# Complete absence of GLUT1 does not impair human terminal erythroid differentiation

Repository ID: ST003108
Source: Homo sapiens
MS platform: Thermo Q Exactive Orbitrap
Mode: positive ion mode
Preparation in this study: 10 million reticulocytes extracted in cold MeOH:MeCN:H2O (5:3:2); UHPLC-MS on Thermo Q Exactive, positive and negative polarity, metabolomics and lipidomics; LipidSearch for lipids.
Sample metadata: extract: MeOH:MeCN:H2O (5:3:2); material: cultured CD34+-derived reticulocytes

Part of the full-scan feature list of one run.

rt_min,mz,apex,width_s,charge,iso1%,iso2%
1.90,127.0938,2.7e4,10,-,-,-
1.90,92.0375,2.6e4,9,-,-,-
1.90,352.2905,2.3e4,7,-,-,-
1.90,177.1636,2.2e4,3,-,-,-
1.90,90.0920,1.7e4,10,-,-,-
1.91,151.1117,2.1e5,2,-,-,-
1.91,387.2735,1.8e5,2,1,20,-
1.91,405.2841,1.3e5,2,-,-,-
1.91,369.2632,5.4e4,2,-,-,-
1.91,263.1637,2.9e4,5,-,-,-
1.91,622.4073,1.7e4,2,-,-,-
1.92,287.1386,1.2e5,2,-,-,-
1.92,464.3365,9.4e4,2,1,32,-
1.92,422.3107,6.5e4,2,-,-,-
1.92,200.9955,2.8e4,13,-,-,-
1.92,289.2008,2.7e4,9,-,-,-
1.92,132.0768,1.5e4,3,-,-,-
1.92,257.1743,1.5e4,3,-,-,-
1.92,288.2893,1.0e5,2,-,-,-
1.92,163.1148,9.0e4,12,-,-,-
1.92,329.7712,3.5e4,10,-,-,-
1.92,526.3131,3.3e4,12,-,-,-
1.92,304.2842,3.3e4,2,-,-,-
1.92,235.1690,3.2e4,16,-,-,-
1.92,348.1835,2.5e4,2,-,-,-
1.92,624.3496,2.3e4,10,-,-,-
1.92,401.2652,2.3e4,5,-,-,-
1.92,357.2452,2.3e4,6,-,-,-
1.92,583.3235,2.1e4,7,-,-,-
1.92,185.1534,2.0e4,5,-,-,-
1.92,418.7473,1.9e4,6,-,-,-
1.92,325.1635,1.8e4,2,-,-,-
1.92,354.9315,1.7e4,2,-,-,-
1.92,245.2109,1.6e4,3,-,-,-
1.92,383.2583,1.3e4,3,-,-,-
1.93,675.5424,2.3e5,12,-,-,-
1.93,197.1534,8.5e4,6,-,-,-
1.93,227.2002,6.1e4,4,-,-,-
1.93,215.1640,5.2e4,3,-,-,-
1.93,697.5241,3.1e4,12,-,-,-
1.93,536.3339,2.8e4,2,-,-,-
1.93,774.5638,2.7e4,12,-,-,-
1.93,137.0596,2.6e4,3,-,-,-
1.93,400.2652,1.6e4,4,-,-,-
1.94,365.2770,1.3e5,1,-,-,-
1.94,344.2062,9.6e4,4,1,19,-
1.94,240.2318,7.5e4,2,-,-,-
1.94,179.1429,6.4e4,3,-,-,-
1.94,187.1302,5.7e4,7,-,-,-
1.94,258.2060,4.7e4,2,-,-,-
1.94,848.4347,4.7e4,2,-,-,-
1.94,161.1324,4.6e4,3,-,-,-
1.94,240.1954,4.0e4,2,-,-,-
1.94,237.1846,3.6e4,7,-,-,-
1.94,330.2272,3.5e4,9,-,-,-
1.94,255.1951,3.3e4,4,-,-,-
1.94,258.1698,2.9e4,3,-,-,-
1.94,155.1429,2.9e4,9,-,-,-
1.94,351.1773,2.8e4,4,-,-,-
1.94,375.1554,2.5e4,2,-,-,-
1.94,263.1250,2.4e4,2,-,-,-
1.94,101.0602,1.9e4,3,-,-,-
1.94,243.1589,1.8e4,4,-,-,-
1.95,214.1799,2.3e5,2,-,-,-
1.95,236.1618,9.0e4,2,-,-,-
1.95,352.2244,7.3e4,2,-,-,-
1.95,133.1012,5.2e4,13,-,-,-
1.95,191.1038,4.9e4,3,-,-,-
1.95,241.1431,4.0e4,13,-,-,-
1.95,199.0598,2.5e4,2,-,-,-
1.95,140.0888,2.4e4,5,-,-,-
1.95,286.2008,2.4e4,2,-,-,-
1.95,259.1688,9.9e4,2,-,-,-
1.95,209.1172,6.0e4,3,-,-,-
1.95,181.0493,5.3e4,3,-,-,-
1.95,139.0389,5.2e4,3,-,-,-
1.95,144.1382,5.1e4,2,-,-,-
1.95,435.2347,4.0e4,2,-,-,-
1.95,370.2947,3.5e4,2,-,-,-
1.95,395.2421,3.3e4,2,-,-,-
1.95,225.1846,2.9e4,8,-,-,-
1.95,207.1015,2.1e4,5,-,-,-
1.96,302.3048,2.4e5,2,1,18,-
1.96,277.2157,5.4e4,3,-,-,-
1.96,235.1311,3.7e4,3,-,-,-
1.96,344.2885,3.2e4,9,-,-,-
1.96,121.9663,1.4e4,3,-,-,-
1.97,341.1749,2.3e5,2,-,-,-
1.97,510.3548,2.0e5,6,1,25,-
1.97,277.1277,2.0e5,2,-,-,-
1.97,281.0507,1.6e5,2,-,-,-
1.97,405.2840,1.4e5,2,-,-,-
1.97,203.0911,1.1e5,2,-,-,-
1.97,676.5457,1.1e5,13,-,-,-
1.97,322.1855,1.0e5,2,-,-,-
1.97,299.0612,9.9e4,2,-,-,-
1.97,322.0771,9.8e4,2,-,-,-
1.97,157.0494,9.6e4,2,-,-,-
1.97,107.0495,9.5e4,2,-,-,-
1.97,387.2734,8.8e4,2,-,-,-
